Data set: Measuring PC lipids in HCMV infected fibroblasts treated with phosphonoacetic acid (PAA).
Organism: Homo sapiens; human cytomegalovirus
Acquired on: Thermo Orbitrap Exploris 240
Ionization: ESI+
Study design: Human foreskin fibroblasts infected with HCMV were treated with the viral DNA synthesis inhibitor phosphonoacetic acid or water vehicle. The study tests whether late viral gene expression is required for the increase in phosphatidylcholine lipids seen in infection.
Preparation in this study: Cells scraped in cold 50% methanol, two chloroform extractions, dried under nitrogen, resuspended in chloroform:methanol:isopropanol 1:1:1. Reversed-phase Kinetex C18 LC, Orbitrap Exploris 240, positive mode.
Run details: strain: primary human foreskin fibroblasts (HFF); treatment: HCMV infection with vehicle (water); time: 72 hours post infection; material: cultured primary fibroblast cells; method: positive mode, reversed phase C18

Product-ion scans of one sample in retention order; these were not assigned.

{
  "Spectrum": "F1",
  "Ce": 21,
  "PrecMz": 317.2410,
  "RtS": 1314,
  "mz_array": [52.0805,84.1066,102.1277,158.9641,233.0395],
  "intensity_array": [15,14,100,15,14]
}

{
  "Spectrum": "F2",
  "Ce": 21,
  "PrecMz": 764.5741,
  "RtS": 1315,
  "mz_array": [102.1277,764.5742],
  "intensity_array": [100,32]
}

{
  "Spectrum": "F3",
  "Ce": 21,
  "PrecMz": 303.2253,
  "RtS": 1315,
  "mz_array": [102.1278,125.8968,223.8309],
  "intensity_array": [100,13,17]
}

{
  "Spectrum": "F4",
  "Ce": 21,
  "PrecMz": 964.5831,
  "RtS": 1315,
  "mz_array": [133.0858,220.0921,534.9825,964.5875],
  "intensity_array": [12,8,12,100]
}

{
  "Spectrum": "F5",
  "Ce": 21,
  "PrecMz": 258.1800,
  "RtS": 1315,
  "mz_array": [68.9429,109.9271,196.0050,197.1188,216.0863,258.1791],
  "intensity_array": [4,4,6,4,4,100]
}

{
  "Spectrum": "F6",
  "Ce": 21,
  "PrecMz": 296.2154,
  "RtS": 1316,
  "mz_array": [90.9766,125.1073,203.0856,207.1856,296.2155],
  "intensity_array": [5,18,2,33,100]
}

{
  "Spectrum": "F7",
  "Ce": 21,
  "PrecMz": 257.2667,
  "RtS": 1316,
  "mz_array": [62.0887,112.9116,195.0128,257.2669],
  "intensity_array": [2,2,5,100]
}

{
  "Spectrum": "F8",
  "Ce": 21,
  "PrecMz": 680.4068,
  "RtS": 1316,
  "mz_array": [73.0284,80.0389,88.1123,89.0598,147.8997,156.8069,179.7971,287.7807,300.3687,360.9981,570.1636,680.4080],
  "intensity_array": [44,19,23,35,20,19,21,19,18,18,20,100]
}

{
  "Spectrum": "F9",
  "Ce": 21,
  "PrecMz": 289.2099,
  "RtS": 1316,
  "mz_array": [78.0420,88.1121,90.9768,160.0432,179.8433,220.9348],
  "intensity_array": [23,100,59,23,20,51]
}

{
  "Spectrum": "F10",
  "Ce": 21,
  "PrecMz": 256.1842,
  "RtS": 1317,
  "mz_array": [125.1072,194.0093,256.1840],
  "intensity_array": [1,3,100]
}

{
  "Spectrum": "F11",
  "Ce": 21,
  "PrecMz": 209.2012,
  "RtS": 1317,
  "mz_array": [149.0233,209.2010],
  "intensity_array": [2,100]
}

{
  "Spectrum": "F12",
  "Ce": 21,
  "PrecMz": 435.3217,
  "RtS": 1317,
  "mz_array": [52.9558,79.9929,154.9448,435.3258],
  "intensity_array": [44,50,43,100]
}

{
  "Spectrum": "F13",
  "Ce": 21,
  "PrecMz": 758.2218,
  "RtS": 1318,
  "mz_array": [139.9052,149.0450,221.0843,225.0432,239.0948,281.0513,299.0618,341.0183,344.9753,355.0702,359.0288,415.0364,429.0880,474.9991,503.1074,758.2217],
  "intensity_array": [3,6,7,5,8,10,27,10,3,12,13,13,14,3,9,100]
}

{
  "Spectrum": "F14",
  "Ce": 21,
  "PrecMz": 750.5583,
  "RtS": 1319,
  "mz_array": [88.1121,750.5582],
  "intensity_array": [100,48]
}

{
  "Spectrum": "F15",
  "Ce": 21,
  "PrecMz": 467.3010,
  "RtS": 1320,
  "mz_array": [133.0857,162.1552,177.1121,204.9491,213.2652,221.1383,243.1533,318.7919,336.8033,363.7897,376.3837,381.8006,408.7874,426.7979,432.3988,458.7874,459.2894,467.3015],
  "intensity_array": [31,5,15,4,5,14,6,36,8,11,5,8,100,43,5,37,19,60]
}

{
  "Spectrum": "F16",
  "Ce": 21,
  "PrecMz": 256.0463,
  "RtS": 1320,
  "mz_array": [120.0031,125.1072,194.0093,256.0460],
  "intensity_array": [8,12,64,100]
}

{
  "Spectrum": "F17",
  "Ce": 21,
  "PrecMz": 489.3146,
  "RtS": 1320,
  "mz_array": [130.8923,133.0858,177.1126,191.8953,221.1387,239.1530,377.1878,395.9812,433.0450,433.2502,437.2704,480.8004,481.3016,489.3147],
  "intensity_array": [4,33,14,5,6,4,10,5,5,7,4,31,11,100]
}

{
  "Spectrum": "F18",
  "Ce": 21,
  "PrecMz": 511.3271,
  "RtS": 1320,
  "mz_array": [131.0708,133.0859,158.9640,177.1122,184.8226,199.1256,221.1383,339.1185,493.8597,502.8150,503.3158,511.3264],
  "intensity_array": [6,33,9,18,5,8,8,5,4,14,11,100]
}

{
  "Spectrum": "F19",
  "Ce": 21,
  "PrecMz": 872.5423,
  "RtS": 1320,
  "mz_array": [113.0536,133.0857,177.1124,201.9884,209.2013,233.1313,329.1559,331.6800,359.3575,534.9764,769.9192,872.5423],
  "intensity_array": [4,32,9,5,15,6,5,5,5,5,5,100]
}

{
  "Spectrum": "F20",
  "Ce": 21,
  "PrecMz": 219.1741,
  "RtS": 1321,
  "mz_array": [160.8825,164.1027,215.9678,219.1743],
  "intensity_array": [4,4,4,100]
}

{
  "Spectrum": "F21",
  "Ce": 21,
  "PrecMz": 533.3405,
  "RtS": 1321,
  "mz_array": [133.0858,146.8235,177.1124,221.1392,361.9454,438.3337,524.8270,525.3292,533.3408],
  "intensity_array": [29,4,20,11,5,5,21,9,100]
}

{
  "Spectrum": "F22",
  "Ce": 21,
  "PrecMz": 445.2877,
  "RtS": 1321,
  "mz_array": [126.9383,130.9267,133.0859,166.9173,177.1121,221.1388,285.1974,341.0176,359.0299,429.0907,433.1445,436.7738,445.2864],
  "intensity_array": [14,13,52,12,35,17,16,18,44,23,13,71,100]
}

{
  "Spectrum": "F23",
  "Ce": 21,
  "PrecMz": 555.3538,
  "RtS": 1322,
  "mz_array": [133.0859,155.0071,168.1816,177.1121,192.8783,216.1990,221.1390,266.3250,309.9950,386.7912,546.8410,547.3400,555.3537],
  "intensity_array": [31,4,4,10,4,4,8,4,4,4,18,10,100]
}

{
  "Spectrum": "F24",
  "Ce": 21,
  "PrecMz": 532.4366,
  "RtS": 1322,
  "mz_array": [76.9801,89.0598,96.9308,133.0861,142.1222,178.8712,189.8985,440.6888,490.3872,524.8301],
  "intensity_array": [29,67,29,100,42,30,30,36,32,41]
}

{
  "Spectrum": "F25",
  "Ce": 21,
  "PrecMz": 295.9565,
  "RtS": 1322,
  "mz_array": [90.9766,125.1072,207.1855,295.9569],
  "intensity_array": [22,41,100,10]
}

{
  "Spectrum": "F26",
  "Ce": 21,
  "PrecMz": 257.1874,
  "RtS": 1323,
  "mz_array": [73.9873,107.1108,132.1612,147.8145,195.0130,257.1875],
  "intensity_array": [1,1,1,1,3,100]
}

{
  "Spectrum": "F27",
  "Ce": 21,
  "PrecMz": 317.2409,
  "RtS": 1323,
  "mz_array": [67.0764,102.1276,240.8886,282.0208],
  "intensity_array": [51,100,59,55]
}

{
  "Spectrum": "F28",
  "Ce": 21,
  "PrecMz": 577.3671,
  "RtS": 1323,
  "mz_array": [133.0861,177.1122,183.1139,227.1009,292.7524,315.0624,340.2002,387.2868,390.4527,491.5625,568.8516,569.3539,577.3663],
  "intensity_array": [22,13,4,3,5,4,4,4,3,4,17,5,100]
}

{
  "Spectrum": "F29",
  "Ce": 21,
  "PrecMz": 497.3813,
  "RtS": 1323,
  "mz_array": [70.9987,89.0598,126.0562,147.9612,175.1534,283.0168,396.6634,497.3813],
  "intensity_array": [9,10,8,8,8,9,8,100]
}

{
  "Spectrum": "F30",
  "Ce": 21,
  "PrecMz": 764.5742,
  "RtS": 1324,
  "mz_array": [102.1277,764.5752],
  "intensity_array": [100,38]
}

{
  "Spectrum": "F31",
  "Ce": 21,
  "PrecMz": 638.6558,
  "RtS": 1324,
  "mz_array": [102.1275,103.9440,411.0802,416.7374],
  "intensity_array": [100,19,19,20]
}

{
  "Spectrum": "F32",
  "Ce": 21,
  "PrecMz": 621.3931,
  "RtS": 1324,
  "mz_array": [133.0861,154.8298,177.1121,221.1388,232.9749,243.2057,245.9904,311.2957,569.2541,612.8820,613.3800,621.3927],
  "intensity_array": [21,5,12,8,5,5,5,5,5,7,7,100]
}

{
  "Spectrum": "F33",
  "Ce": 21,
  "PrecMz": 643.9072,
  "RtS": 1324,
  "mz_array": [171.8377,177.1120,194.2086,475.7704,643.9067],
  "intensity_array": [13,28,15,15,100]
}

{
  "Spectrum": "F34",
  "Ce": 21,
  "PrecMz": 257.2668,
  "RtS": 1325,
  "mz_array": [57.9285,69.9713,123.8759,184.1918,194.0085,195.0123,196.0056,224.1164,230.2646,257.2668],
  "intensity_array": [2,2,2,2,2,4,2,1,2,100]
}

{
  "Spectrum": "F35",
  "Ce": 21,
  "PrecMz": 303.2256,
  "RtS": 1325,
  "mz_array": [63.9166,102.1277,110.8973,275.3382],
  "intensity_array": [29,100,33,35]
}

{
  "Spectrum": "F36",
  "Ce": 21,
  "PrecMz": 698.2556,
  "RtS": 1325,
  "mz_array": [137.0907,149.0447,221.0846,221.1394,225.0427,250.1869,295.1016,353.9436,369.1216,534.7177,643.9092,698.2557],
  "intensity_array": [15,18,30,18,28,16,21,17,19,15,15,100]
}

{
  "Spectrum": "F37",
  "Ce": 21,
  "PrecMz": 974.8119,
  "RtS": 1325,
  "mz_array": [124.0198,149.0965,158.9642,164.1351,226.9519,232.9011,247.2585,294.9398,326.2222,498.8991,770.8484,849.2758],
  "intensity_array": [42,45,84,49,100,40,45,55,42,67,57,43]
}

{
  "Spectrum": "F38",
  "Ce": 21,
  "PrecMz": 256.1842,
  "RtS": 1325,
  "mz_array": [120.0031,125.1073,194.0092,256.1840],
  "intensity_array": [1,1,6,100]
}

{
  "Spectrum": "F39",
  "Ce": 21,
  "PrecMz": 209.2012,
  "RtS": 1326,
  "mz_array": [149.0233,209.2010],
  "intensity_array": [2,100]
}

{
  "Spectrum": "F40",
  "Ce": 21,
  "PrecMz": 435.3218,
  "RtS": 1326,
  "mz_array": [55.0664,138.8441,164.9479,223.0744,429.2710,435.3252],
  "intensity_array": [61,48,48,55,100,76]
}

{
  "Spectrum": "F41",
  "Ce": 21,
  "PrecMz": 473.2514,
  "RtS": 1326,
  "mz_array": [202.0657,347.3254,365.3571,390.1233,395.8966,443.8480,467.9516,473.2513],
  "intensity_array": [43,18,20,18,18,20,18,100]
}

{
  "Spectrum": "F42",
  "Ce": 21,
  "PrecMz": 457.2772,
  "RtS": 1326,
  "mz_array": [105.0386,120.9538,274.7927,305.9064,315.6992,354.7755,457.2770],
  "intensity_array": [8,8,9,9,8,8,100]
}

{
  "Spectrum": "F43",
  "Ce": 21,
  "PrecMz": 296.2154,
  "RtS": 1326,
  "mz_array": [68.9426,90.9767,125.1074,126.1107,132.9691,192.8110,207.1858,208.1894],
  "intensity_array": [7,12,29,23,9,8,35,100]
}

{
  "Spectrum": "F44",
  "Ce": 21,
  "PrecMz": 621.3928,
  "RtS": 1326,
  "mz_array": [133.0862,148.9746,177.1121,221.1391,428.9269,583.9526,613.3787,613.8832],
  "intensity_array": [100,35,51,36,34,33,50,41]
}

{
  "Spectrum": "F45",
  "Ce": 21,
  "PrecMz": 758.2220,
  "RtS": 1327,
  "mz_array": [149.0451,167.0554,184.0733,221.0846,225.0428,239.0948,281.0508,299.0616,341.0183,355.0693,359.0281,415.0367,429.0883,503.1072,652.6472,758.2215],
  "intensity_array": [10,3,3,7,3,7,14,26,6,12,13,12,11,12,3,100]
}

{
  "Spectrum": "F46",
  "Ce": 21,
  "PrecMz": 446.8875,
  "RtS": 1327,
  "mz_array": [71.0693,118.8785,203.0851,436.3787],
  "intensity_array": [20,22,100,20]
}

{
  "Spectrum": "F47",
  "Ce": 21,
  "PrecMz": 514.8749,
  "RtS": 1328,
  "mz_array": [83.9246,104.0829,120.0493,186.2088,217.2692,453.4319],
  "intensity_array": [92,81,77,97,100,91]
}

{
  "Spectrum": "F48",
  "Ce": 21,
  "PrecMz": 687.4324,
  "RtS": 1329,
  "mz_array": [173.0692,177.1121,177.9402,221.1385,535.9654,624.8602,678.9175,687.4317],
  "intensity_array": [7,8,7,11,8,8,12,100]
}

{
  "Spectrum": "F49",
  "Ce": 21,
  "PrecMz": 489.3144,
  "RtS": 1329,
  "mz_array": [128.9013,133.0860,159.8216,177.1129,199.1253,221.1388,312.8125,402.0484,433.2493,480.8016,480.8405,481.3030,489.3152],
  "intensity_array": [10,43,11,18,23,16,10,12,14,65,11,11,100]
}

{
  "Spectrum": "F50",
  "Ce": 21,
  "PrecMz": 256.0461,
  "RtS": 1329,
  "mz_array": [120.0031,125.1072,194.0093,256.0460],
  "intensity_array": [19,8,63,100]
}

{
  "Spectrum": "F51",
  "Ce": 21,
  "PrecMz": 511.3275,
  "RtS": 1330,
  "mz_array": [133.0860,158.9649,177.1124,221.1387,268.0210,301.6873,324.2160,379.7504,498.7064,502.8131,511.3268],
  "intensity_array": [21,9,13,13,8,8,9,6,7,21,100]
}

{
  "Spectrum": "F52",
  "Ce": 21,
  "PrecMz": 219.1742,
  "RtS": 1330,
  "mz_array": [83.9716,201.0308,219.1742],
  "intensity_array": [3,3,100]
}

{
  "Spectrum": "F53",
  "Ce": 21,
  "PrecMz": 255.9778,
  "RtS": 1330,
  "mz_array": [88.0758,120.0031,125.1075,194.0094],
  "intensity_array": [8,30,8,100]
}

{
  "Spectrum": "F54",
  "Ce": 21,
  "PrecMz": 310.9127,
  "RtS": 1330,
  "mz_array": [63.0152,73.0953,103.9530,106.9507,125.1073,158.0215,174.9380,191.1003,207.1856,208.1884],
  "intensity_array": [9,8,9,10,78,8,13,9,100,9]
}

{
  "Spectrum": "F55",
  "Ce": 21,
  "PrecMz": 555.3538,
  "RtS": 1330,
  "mz_array": [133.0860,140.8255,153.9414,177.1121,369.9397,387.4034,546.8397,555.3535],
  "intensity_array": [37,6,7,18,7,8,11,100]
}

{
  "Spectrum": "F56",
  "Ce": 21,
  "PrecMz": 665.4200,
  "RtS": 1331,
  "mz_array": [177.1126,229.2343,257.9277,665.4169],
  "intensity_array": [14,6,6,100]
}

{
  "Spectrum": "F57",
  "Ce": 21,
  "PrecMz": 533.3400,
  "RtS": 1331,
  "mz_array": [133.0858,199.1821,199.7882,203.0855,221.1390,232.1213,262.2247,332.2072,471.4937,524.8281,533.3397],
  "intensity_array": [32,6,6,39,7,6,7,6,7,8,100]
}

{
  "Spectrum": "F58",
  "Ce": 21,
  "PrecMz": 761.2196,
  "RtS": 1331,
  "mz_array": [88.0383,130.9833,184.0734,221.0842,241.7492,688.8087,761.2226],
  "intensity_array": [8,6,26,10,7,7,100]
}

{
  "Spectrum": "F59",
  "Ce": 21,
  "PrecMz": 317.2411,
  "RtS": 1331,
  "mz_array": [102.1278,111.0949,120.0033,216.8894,226.2730],
  "intensity_array": [100,22,32,23,22]
}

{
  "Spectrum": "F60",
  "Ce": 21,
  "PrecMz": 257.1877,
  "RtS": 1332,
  "mz_array": [73.0324,144.8279,153.1393,190.2078,195.0125,243.0343,257.1876],
  "intensity_array": [2,2,1,2,4,2,100]
}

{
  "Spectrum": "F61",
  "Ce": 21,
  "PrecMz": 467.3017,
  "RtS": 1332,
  "mz_array": [104.0099,133.0861,177.1117,215.8114,253.1179,274.2064,318.7920,360.3657,408.7878,426.7984,458.7886,467.3007],
  "intensity_array": [7,12,8,6,6,7,39,8,100,36,11,12]
}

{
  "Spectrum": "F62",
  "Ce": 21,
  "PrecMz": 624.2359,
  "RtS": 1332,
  "mz_array": [88.1121,89.0141,221.0846,295.1019,624.2400],
  "intensity_array": [50,44,52,50,100]
}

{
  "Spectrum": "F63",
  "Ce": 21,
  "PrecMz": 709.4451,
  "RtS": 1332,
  "mz_array": [177.0326,177.1119,656.0052,700.0219,709.4459],
  "intensity_array": [9,10,9,9,100]
}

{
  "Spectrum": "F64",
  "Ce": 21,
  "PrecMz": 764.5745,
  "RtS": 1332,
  "mz_array": [102.1277,141.0508,203.0849,526.5120,764.5753],
  "intensity_array": [100,4,23,4,33]
}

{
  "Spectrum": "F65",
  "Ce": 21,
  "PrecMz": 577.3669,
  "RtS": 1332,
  "mz_array": [126.8837,133.0855,147.0093,155.0995,177.1122,199.1258,221.8431,504.7638,568.8525,569.3568,577.3658],
  "intensity_array": [7,30,7,8,20,10,6,7,20,7,100]
}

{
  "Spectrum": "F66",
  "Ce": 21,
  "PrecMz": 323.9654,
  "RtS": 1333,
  "mz_array": [120.0032,123.8890,125.1073,140.9568,206.8631,207.1852],
  "intensity_array": [100,10,19,9,10,20]
}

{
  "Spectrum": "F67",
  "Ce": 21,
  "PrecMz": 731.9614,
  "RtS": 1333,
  "mz_array": [89.0598,133.0860,184.0733,202.0656,257.2024,298.1108,302.1458,325.1529,335.2563,640.5106,731.9586],
  "intensity_array": [50,61,53,46,26,30,25,27,24,29,100]
}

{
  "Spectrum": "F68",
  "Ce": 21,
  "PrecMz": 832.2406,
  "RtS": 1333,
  "mz_array": [128.0077,149.0449,162.8442,166.8592,214.9332,221.0850,239.0956,281.0506,299.0621,348.6817,355.0702,415.0362,429.0865,476.6766,747.1332,832.2392],
  "intensity_array": [5,6,6,5,5,14,11,8,20,5,48,10,7,5,5,100]
}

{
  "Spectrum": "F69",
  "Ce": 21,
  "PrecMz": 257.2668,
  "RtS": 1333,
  "mz_array": [54.9415,114.9281,146.1920,195.0130,208.1066,257.2668],
  "intensity_array": [2,2,2,4,2,100]
}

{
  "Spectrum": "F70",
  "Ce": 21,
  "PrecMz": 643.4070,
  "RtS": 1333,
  "mz_array": [177.1122,199.1253,344.1984,643.4058],
  "intensity_array": [16,10,7,100]
}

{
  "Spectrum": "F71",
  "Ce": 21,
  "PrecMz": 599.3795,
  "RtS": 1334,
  "mz_array": [133.0861,159.9199,162.9653,177.1120,221.1393,224.1790,309.1903,428.6601,483.7037,512.8958,590.8652,599.3793],
  "intensity_array": [32,9,9,11,11,9,11,11,10,11,17,100]
}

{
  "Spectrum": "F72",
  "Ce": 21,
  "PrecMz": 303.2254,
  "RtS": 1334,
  "mz_array": [50.1216,56.3764,62.6194,84.1450,89.2245,102.1274,106.7305,119.9292,156.6362,177.7249],
  "intensity_array": [18,22,21,18,18,100,18,21,20,20]
}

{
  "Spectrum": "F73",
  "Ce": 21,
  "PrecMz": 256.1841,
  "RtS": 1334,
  "mz_array": [120.0031,125.1072,194.0092,256.1839],
  "intensity_array": [1,1,8,100]
}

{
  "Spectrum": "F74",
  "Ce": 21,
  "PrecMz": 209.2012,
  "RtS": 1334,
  "mz_array": [149.0234,209.2010],
  "intensity_array": [2,100]
}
